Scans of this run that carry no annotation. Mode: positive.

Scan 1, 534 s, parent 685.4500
(239.1412,999),(197.0829,938),(123.0441,984).

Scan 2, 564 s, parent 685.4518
(558.0233,999),(414.7436,999),(82.9442,910).

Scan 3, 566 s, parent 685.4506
(446.7289,986),(322.7997,765),(284.8140,805),(190.8999,999),(80.9497,960),(64.9805,857).

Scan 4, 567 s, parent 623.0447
(558.0159,378),(541.0106,86),(540.0075,999),(477.9886,416),(475.9916,205),(457.9752,54),(455.9843,148),(415.9682,93),(413.9750,97),(393.9673,175),(353.9517,64),(331.9514,71),(311.9516,53),(289.9434,65),(184.8853,52).

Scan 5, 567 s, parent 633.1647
(358.0714,999),(357.0656,655),(287.0127,815),(223.0626,551).

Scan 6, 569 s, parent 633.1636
(602.1460,387),(373.0991,306),(357.0602,564),(356.0646,596),(355.0730,999),(303.0328,376),(285.0161,440),(284.8110,360),(281.0545,322),(269.0007,569),(225.0611,408),(223.0596,328),(191.1387,328),(158.9651,354),(149.0426,456),(95.0862,365).

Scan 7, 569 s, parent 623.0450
(558.0164,220),(541.0095,154),(540.0058,999),(477.9920,199),(475.9929,143),(455.9912,162),(415.9700,75),(413.9767,130),(393.9698,158),(351.9561,74),(331.9517,91),(290.9292,56).

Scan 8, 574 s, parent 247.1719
(165.1129,32),(149.0836,36),(148.0869,180),(124.0864,999),(107.0613,129),(83.0611,65).

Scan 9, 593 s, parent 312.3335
(130.1224,156),(116.1058,194),(114.0923,236),(107.0851,168),(102.0912,738),(100.0752,202),(97.0649,147),(88.0768,999),(86.0601,135),(72.0825,133).

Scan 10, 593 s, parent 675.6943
(342.7787,29),(341.3664,33),(340.3425,45),(339.3450,236),(338.3433,999),(330.1638,26),(322.3225,41),(321.3154,334),(304.3025,35),(303.3021,171),(284.8144,46),(268.2642,44),(254.2510,47),(223.2099,40),(219.2112,31),(209.1865,50),(184.8905,33),(184.1685,27),(163.1491,42),(99.1160,24),(97.1029,105),(83.0852,33).

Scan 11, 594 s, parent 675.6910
(340.3501,31),(339.3455,281),(338.3424,999),(322.3192,63),(321.3155,269),(304.3099,40),(303.3049,151),(268.2643,27),(254.2481,39),(226.2161,29),(212.2030,26),(198.1860,26),(184.1694,25),(170.1549,35),(149.1329,27),(142.1225,37),(139.1111,37),(135.1184,57),(125.1329,26),(125.0977,26),(123.1183,31),(121.1010,33),(114.0911,41),(111.1171,47),(111.0804,25),(100.0751,32),(97.1007,58),(95.0857,38).

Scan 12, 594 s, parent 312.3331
(228.2335,168),(184.8926,163),(172.1711,174),(114.0891,227),(102.0910,609),(97.1038,241),(93.0686,202),(91.0544,196),(88.0756,999),(86.0598,185),(81.0690,166),(71.0868,177),(69.0710,166).

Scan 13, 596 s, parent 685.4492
(344.7772,999).

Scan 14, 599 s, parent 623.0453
(559.0211,42),(558.0186,370),(541.0088,186),(540.0067,999),(477.9875,383),(475.9936,228),(457.9903,70),(455.9879,204),(415.9697,121),(414.9703,54),(413.9813,100),(393.9698,189),(391.9732,47),(353.9582,49),(351.9621,41),(331.9542,95),(291.9379,50),(290.9276,44),(289.9456,42).

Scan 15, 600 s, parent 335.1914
(296.3331,144),(177.1645,153),(163.1475,217),(156.1744,182),(149.1318,438),(139.1120,250),(135.1164,624),(128.1066,216),(125.0967,302),(123.1176,203),(121.1016,609),(114.0914,420),(111.1168,196),(111.0802,495),(109.1016,344),(107.0850,722),(100.0754,347),(97.1009,761),(97.0658,747),(95.0857,924),(93.0699,474),(91.0547,147),(86.0597,360),(83.0859,999),(81.0704,641),(79.0541,218),(71.0841,142),(69.0704,758).

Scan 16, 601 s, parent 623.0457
(559.0249,78),(558.0159,370),(541.0129,128),(540.0079,999),(478.9753,45),(477.9896,376),(475.9919,297),(457.9822,52),(455.9871,158),(415.9755,178),(413.9750,188),(395.9739,47),(393.9721,183),(353.9564,60),(351.9601,57),(331.9563,101),(290.9273,47),(289.9421,77),(287.9492,62),(269.9359,70),(186.9624,47),(125.9914,48).

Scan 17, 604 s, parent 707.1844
(691.1624,194),(607.4005,187),(505.0816,209),(431.0954,343),(429.0927,290),(373.0927,334),(371.1007,194),(362.0376,209),(361.0283,596),(360.0244,253),(358.0615,222),(357.0692,999),(356.0676,515),(355.0714,615),(346.7839,206),(343.0079,190),(342.0201,194),(341.0104,215),(284.8153,334),(283.3033,187),(225.0540,559),(223.0637,331),(190.9026,247),(117.9579,190),(91.0594,181),(73.0504,244).

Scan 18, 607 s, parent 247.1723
(165.1118,37),(148.0874,154),(125.0878,103),(124.0871,999),(107.0586,62),(83.0615,77),(76.9329,45),(66.0350,51).

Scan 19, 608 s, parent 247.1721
(232.8702,51),(204.8643,38),(148.0865,168),(125.0886,165),(124.0867,999),(107.0610,159),(83.0611,102),(80.9477,83).

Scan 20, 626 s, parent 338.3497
(303.3032,119),(170.1528,137),(163.1483,177),(135.1173,455),(125.0968,160),(123.1179,205),(121.1010,818),(114.0899,195),(111.1161,123),(111.0813,214),(109.1015,373),(107.0855,382),(100.0757,318),(97.1018,736),(97.0651,868),(95.0855,784),(93.0694,568),(86.0974,139),(86.0599,295),(84.0893,156),(83.0858,999),(83.0494,125),(81.0694,541),(79.0549,379),(72.0447,140),(71.0857,166),(69.0705,890),(67.0551,342).

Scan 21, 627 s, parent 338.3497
(296.3317,258),(177.1632,169),(170.1546,123),(149.1330,271),(135.1162,517),(128.1087,189),(125.0964,158),(122.1043,146),(121.1008,670),(114.0917,462),(111.1168,226),(111.0799,255),(109.1011,271),(107.0858,429),(100.0761,396),(97.1009,622),(97.0651,527),(95.0855,522),(93.0697,589),(91.0552,126),(86.0613,220),(85.1017,129),(83.0861,999),(81.0711,636),(79.0541,180),(72.0793,159),(69.0704,751),(67.0549,128).

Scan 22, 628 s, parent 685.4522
(683.4370,909),(429.0998,894),(123.0414,849),(80.9490,999).

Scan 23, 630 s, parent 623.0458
(558.0168,371),(541.0143,58),(540.0046,999),(478.9908,54),(477.9888,466),(475.9968,179),(457.9823,65),(455.9855,238),(415.9700,94),(413.9762,117),(393.9697,173),(373.9656,56),(331.9544,83),(168.0043,52).

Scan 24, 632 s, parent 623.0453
(558.0152,326),(541.0055,136),(540.0059,999),(477.9884,335),(476.9937,56),(475.9902,211),(455.9880,182),(415.9717,104),(413.9742,111),(393.9724,205),(373.9669,46),(351.9601,74),(331.9531,129),(289.9462,50),(248.9207,45).

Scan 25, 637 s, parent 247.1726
(189.1140,27),(175.8653,32),(165.1133,102),(148.0881,150),(125.0886,81),(124.0870,999),(83.0626,64).

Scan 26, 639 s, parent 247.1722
(194.8658,39),(165.1138,42),(148.0877,337),(145.9677,41),(125.0880,54),(124.0871,999),(117.9574,39),(107.0619,157),(80.9486,52),(76.9327,61).

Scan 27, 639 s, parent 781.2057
(446.7312,260),(446.1171,290),(430.0924,532),(429.0906,324),(372.1013,480),(371.0982,268),(360.0263,402),(359.0271,355),(357.0626,670),(356.0678,999),(355.0683,804),(353.1932,272),(299.0639,519),(297.0881,246),(282.0609,246),(281.0509,307),(80.9492,298).

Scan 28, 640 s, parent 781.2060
(448.1166,118),(447.1151,128),(446.1122,232),(432.0818,157),(431.0870,147),(430.0889,227),(429.0881,186),(373.1021,314),(372.1004,142),(371.0960,424),(361.0266,168),(359.0278,390),(358.0642,181),(357.0732,602),(356.0723,486),(355.0690,999),(301.0611,112),(300.0625,130),(299.0654,489),(285.0081,347),(284.8068,130),(282.0513,136),(281.0509,199),(239.0941,267),(223.0644,497),(158.9628,120),(147.0679,125),(123.0425,117).

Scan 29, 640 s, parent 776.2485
(503.1124,85),(446.1202,58),(445.1174,94),(430.0935,200),(429.0872,319),(373.0819,66),(372.1015,137),(371.1025,531),(361.0252,57),(360.0309,109),(359.0305,271),(358.0701,48),(357.0714,197),(356.0685,190),(355.0690,999),(341.0095,50),(311.1432,70),(301.0624,56),(300.0645,138),(299.0631,301),(297.0751,53),(285.0123,110),(282.0567,46),(281.0542,142),(224.0583,76),(223.0625,407),(149.0456,91),(147.0645,78).

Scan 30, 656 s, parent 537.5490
(471.7923,46),(453.7817,49),(427.8001,42),(426.8025,82),(408.7815,52),(397.7943,29),(381.7992,163),(379.7862,34),(363.7918,84),(354.8139,89),(343.8246,24),(336.8003,103),(319.1150,23),(318.7921,151),(299.3056,175),(291.1527,23),(285.8152,29),(284.2847,39),(283.2828,195),(282.2805,999),(281.2927,148),(273.7961,32),(237.1114,41),(200.9541,21),(190.8725,28),(184.8891,33),(90.9761,27),(80.9477,52).

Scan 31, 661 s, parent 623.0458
(558.0174,359),(541.0124,117),(540.0043,999),(478.9753,78),(477.9902,265),(475.9938,229),(457.9937,40),(455.9843,106),(415.9715,75),(413.9784,72),(395.9724,65),(394.9680,41),(393.9686,173),(372.9499,56),(351.9592,67),(333.9489,62),(331.9590,74),(309.9526,45),(290.9323,42),(289.9405,47),(287.9486,41),(266.9218,41),(245.9399,38),(226.9516,40),(125.9920,70),(123.0425,61),(107.9660,54),(90.9769,51).

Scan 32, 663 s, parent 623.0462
(558.0156,335),(541.0011,129),(540.0045,999),(477.9921,436),(475.9926,301),(457.9857,74),(455.9851,180),(415.9727,125),(413.9774,152),(393.9698,155),(373.9691,84),(353.9586,87),(351.9593,82),(331.9531,81),(311.9509,46),(289.9461,59),(216.9207,50),(158.9646,59),(90.9797,45).

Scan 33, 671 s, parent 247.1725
(165.1132,43),(148.0880,212),(125.0882,31),(124.0872,999),(107.0609,87),(83.0604,100).

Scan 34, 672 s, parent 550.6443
(547.3412,466),(383.1811,496),(252.9633,481),(242.8512,740),(216.9162,829),(211.0933,422),(184.8939,429),(158.9646,999),(107.9641,533),(80.9473,451).

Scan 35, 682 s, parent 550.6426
(548.3441,967),(547.3764,433),(435.2176,369),(318.7936,407),(308.1570,382),(237.1081,446),(216.9231,986),(184.8912,656),(175.0354,363),(158.9641,999).

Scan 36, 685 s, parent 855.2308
(648.9083,285),(451.0977,290),(447.1108,343),(445.1253,377),(431.0930,439),(430.0847,478),(429.0855,347),(372.0957,516),(371.0988,999),(361.0299,434),(358.0669,314),(358.0395,275),(357.0788,367),(356.0723,912),(355.0731,526),(299.0644,700),(297.0790,314),(243.8782,280),(226.9518,763),(216.9202,347),(90.9774,372).

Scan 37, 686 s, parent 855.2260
(853.6003,142),(447.1223,216),(446.1198,355),(431.0909,180),(430.0928,199),(429.0900,273),(414.9131,133),(373.1044,120),(372.1132,192),(371.1041,475),(362.0336,139),(361.0215,211),(360.0242,194),(359.0328,144),(358.0598,127),(357.0696,444),(356.0732,543),(355.0725,999),(342.0105,127),(306.8906,137),(300.0621,131),(283.1137,131),(226.9462,285),(225.0606,262),(225.0371,120),(216.9307,209),(153.0503,169),(80.9471,171).

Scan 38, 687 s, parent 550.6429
(243.9407,506),(235.1280,422),(226.9511,555),(216.9256,555),(208.8908,513),(184.8845,471),(158.9632,570),(123.0433,999),(109.1082,429),(64.9776,696).

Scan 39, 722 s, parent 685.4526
(627.5729,151),(420.8772,180),(406.3217,180),(249.9630,154),(243.9398,228),(226.9518,999),(216.9216,960),(200.9560,315),(184.8873,180),(161.0177,196),(90.9778,302).

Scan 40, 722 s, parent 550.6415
(548.6212,321),(548.5079,291),(547.3427,301),(335.1786,331),(273.1445,336),(226.9544,999),(218.9178,422),(216.9265,296),(200.9532,341),(195.0984,407),(162.9981,382),(158.9584,326),(156.9969,306),(138.9062,326),(135.0106,291),(107.9692,387),(90.9763,768),(80.9485,678).

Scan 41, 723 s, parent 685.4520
(526.1483,204),(519.2583,207),(429.0721,191),(400.9622,187),(226.9506,999),(218.9198,378),(216.9224,371),(200.9567,348),(158.9659,246),(90.9765,259).

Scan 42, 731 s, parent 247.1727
(165.1140,53),(149.0884,41),(148.0858,215),(125.0897,121),(124.0868,999),(107.0608,88),(83.0627,50),(66.0341,70).

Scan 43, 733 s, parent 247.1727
(166.1179,25),(165.1137,75),(148.0868,209),(125.0899,104),(124.0869,999),(107.0603,131),(83.0611,110),(66.0335,34).

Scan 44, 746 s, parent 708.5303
(705.4719,113),(608.3932,109),(607.3915,155),(552.3476,85),(551.3310,364),(519.2596,90),(496.2612,105),(495.2641,354),(306.9007,92),(280.9000,143),(276.9498,99),(272.9738,85),(237.1090,134),(226.9514,626),(218.9222,158),(216.9229,999),(208.8904,96),(206.8928,165),(205.0443,88),(200.9520,784),(184.8887,137),(158.9633,508),(140.0680,104),(117.9575,102),(107.9669,121),(90.9763,473),(80.9474,406),(64.9770,346).

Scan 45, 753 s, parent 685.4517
(617.9628,214),(422.2217,218),(383.1206,218),(243.9445,323),(226.9495,965),(216.9201,999),(195.0979,372),(158.9639,282).

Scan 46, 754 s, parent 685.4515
(683.6239,116),(352.8988,157),(343.2236,126),(280.8900,201),(243.9397,155),(226.9519,999),(216.9205,486),(191.0296,112),(90.9765,234),(82.9411,116).

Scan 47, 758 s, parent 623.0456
(619.4064,64),(559.0229,129),(558.0121,222),(542.0130,74),(541.0009,65),(540.0034,999),(477.9912,414),(475.9913,211),(455.9918,313),(416.9527,74),(415.9737,217),(393.9721,137),(391.9784,63),(371.9693,60),(352.9462,83),(352.8973,66),(337.1623,80),(333.9474,70),(332.9576,67),(331.9582,61),(263.1242,61),(226.9524,327),(216.9212,527),(148.9359,101),(140.9687,63),(123.9974,83),(90.9772,168),(80.9463,159).

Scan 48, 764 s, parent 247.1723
(165.1136,52),(149.0896,27),(148.0873,187),(125.0893,57),(124.0865,999),(107.0599,101),(83.0603,85).

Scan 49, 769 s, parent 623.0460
(558.0161,335),(540.0057,999),(539.9363,61),(477.9864,440),(475.9987,137),(475.9636,57),(457.9892,60),(455.9883,228),(415.9601,142),(393.9674,295),(354.9447,55),(352.9398,99),(352.8895,51),(323.1571,53),(311.9509,63),(292.9216,51),(269.9409,113),(253.1059,61),(249.1097,67),(248.9140,56),(231.0542,56),(226.9515,166),(216.9239,246),(200.9515,99),(198.8636,57),(158.9630,141),(90.9778,91),(80.9477,143).

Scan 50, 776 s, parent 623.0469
(558.0246,229),(541.0027,137),(540.0034,999),(477.9841,331),(476.0012,127),(415.9675,83),(413.9783,142),(397.1774,82),(393.9678,213),(353.9560,73),(352.8974,83),(349.9682,98),(282.8868,80),(280.8951,99),(226.9483,522),(218.9173,116),(216.9212,388),(208.8934,116),(198.8645,95),(191.9600,115),(158.9639,195),(129.9881,85),(90.9765,214),(80.9469,73).

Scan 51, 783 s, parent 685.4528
(645.0122,85),(420.8864,82),(352.8972,262),(226.9495,999),(222.8665,113),(218.9163,136),(216.9205,725),(200.9530,133),(158.9633,385).

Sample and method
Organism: Homo sapiens
MS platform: maXis
Preparation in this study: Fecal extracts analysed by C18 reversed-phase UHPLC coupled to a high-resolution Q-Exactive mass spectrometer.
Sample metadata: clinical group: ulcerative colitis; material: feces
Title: IBD Severity Part 2 Human Samples
Keywords: Human, IBD, Fecal, Serum
Accession: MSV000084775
